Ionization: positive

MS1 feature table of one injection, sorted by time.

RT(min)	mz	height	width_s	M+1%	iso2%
14.81	157.083	1.9e1	13	-	-
14.81	541.552	1.9e1	6	-	-
14.81	146.984	1.6e1	5	-	-
14.81	690.688	1.5e1	5	-	-
14.81	635.632	1.4e1	3	-	-
14.81	244.901	1.2e1	4	-	-
14.81	616.588	3.1e1	5	-	-
14.81	100.013	2.6e1	15	-	-
14.81	605.586	2.1e1	8	-	-
14.81	452.423	2.1e1	8	-	-
14.81	642.602	1.6e1	8	-	-
14.81	528.547	1.6e1	5	-	-
14.81	595.600	1.6e1	9	-	-
14.81	541.197	1.3e1	5	-	-
14.81	426.422	1.1e1	5	-	-
14.82	141.987	4.4e1	3	-	-
14.82	660.640	2.4e1	3	-	-
14.82	509.493	2.4e1	7	-	-
14.82	138.978	2.0e1	5	-	-
14.82	642.595	2.0e1	4	-	-
14.82	581.576	1.9e1	3	-	-
14.82	639.647	1.4e1	6	-	-
14.82	156.998	1.2e1	8	-	-
14.83	616.578	2.8e1	5	-	-
14.83	556.554	2.4e1	6	-	-
14.83	555.571	1.5e1	5	-	-
14.83	527.242	1.2e1	5	-	-
14.83	704.688	1.1e1	4	-	-
14.84	480.453	3.9e1	5	-	-
14.84	468.454	3.7e1	6	-	-
14.84	644.613	2.1e1	4	-	-
14.84	481.462	1.5e1	5	-	-
14.84	113.964	1.3e1	3	-	-
14.85	648.641	3.3e1	10	-	-
14.85	630.606	2.2e1	4	-	-
14.86	494.474	5.3e1	9	-	-
14.86	447.258	5.2e1	6	-	-
14.86	506.264	2.3e1	5	-	-
14.86	507.476	2.3e1	5	-	-
14.87	577.551	2.2e1	3	-	-
14.87	674.656	1.7e1	4	-	-
14.87	637.634	1.5e1	3	-	-
14.87	285.915	1.1e1	5	-	-
14.87	522.501	5.6e1	16	-	-
14.87	496.489	4.2e1	5	-	-
14.87	568.575	3.7e1	4	-	-
14.87	526.529	3.5e1	5	-	-
14.87	498.503	3.1e1	4	-	-
14.87	537.515	2.4e1	7	-	-
14.87	607.601	2.3e1	5	-	-
14.87	147.953	1.4e1	4	-	-
14.88	564.548	4.5e1	3	-	-
14.88	518.484	4.3e1	4	-	-
14.88	634.619	3.3e1	16	-	-
14.88	144.987	3.0e1	3	-	-
14.88	183.966	1.7e1	4	-	-
14.88	117.958	1.7e1	6	-	-
14.88	399.312	1.5e1	5	-	-
14.88	688.678	1.3e1	6	-	-
14.88	687.664	1.0e1	5	-	-
14.89	465.261	6.3e1	5	-	-
14.89	447.251	5.1e1	13	-	-
14.89	566.556	4.9e1	7	-	-
14.89	245.880	3.2e1	17	-	-
14.89	672.654	3.0e1	5	-	-
14.89	241.890	1.9e1	5	-	-
14.89	583.602	1.6e1	6	-	-
14.89	442.429	1.1e1	5	-	-
14.90	492.460	4.0e1	4	-	-
14.90	470.472	2.3e1	4	-	-
14.90	497.482	2.1e1	5	-	-
14.90	692.701	1.7e1	4	-	-
14.90	589.550	1.4e1	4	-	-
14.90	258.909	1.1e1	4	-	-
14.91	646.618	3.7e1	15	-	-
14.91	572.526	2.6e1	8	-	-
14.91	689.677	1.4e1	6	-	-
14.92	542.447	1.2e1	5	-	-
14.92	667.661	1.2e1	4	-	-
14.92	186.980	4.8e1	3	-	-
14.92	284.910	3.4e1	9	-	-
14.92	544.500	2.3e1	5	57	-
14.92	625.649	1.8e1	5	-	-
14.92	256.915	1.7e1	4	-	-
14.92	686.656	1.4e1	4	-	-
14.93	608.600	4.3e1	4	-	-
14.93	660.649	3.2e1	5	-	-
14.93	507.474	2.7e1	10	-	-
14.93	495.478	2.7e1	9	-	-
14.93	664.665	2.5e1	5	-	-
14.93	569.584	2.3e1	3	-	-
14.93	587.549	1.3e1	2	-	-
14.93	113.512	1.1e1	4	-	-
14.94	594.597	5.4e1	8	-	-
14.94	648.646	4.3e1	2	-	-
14.94	115.963	4.1e1	4	-	-
14.94	456.457	2.4e1	5	-	-
14.94	454.446	2.2e1	8	-	-
14.94	137.964	1.9e1	9	-	-
14.94	270.094	1.3e1	9	-	-
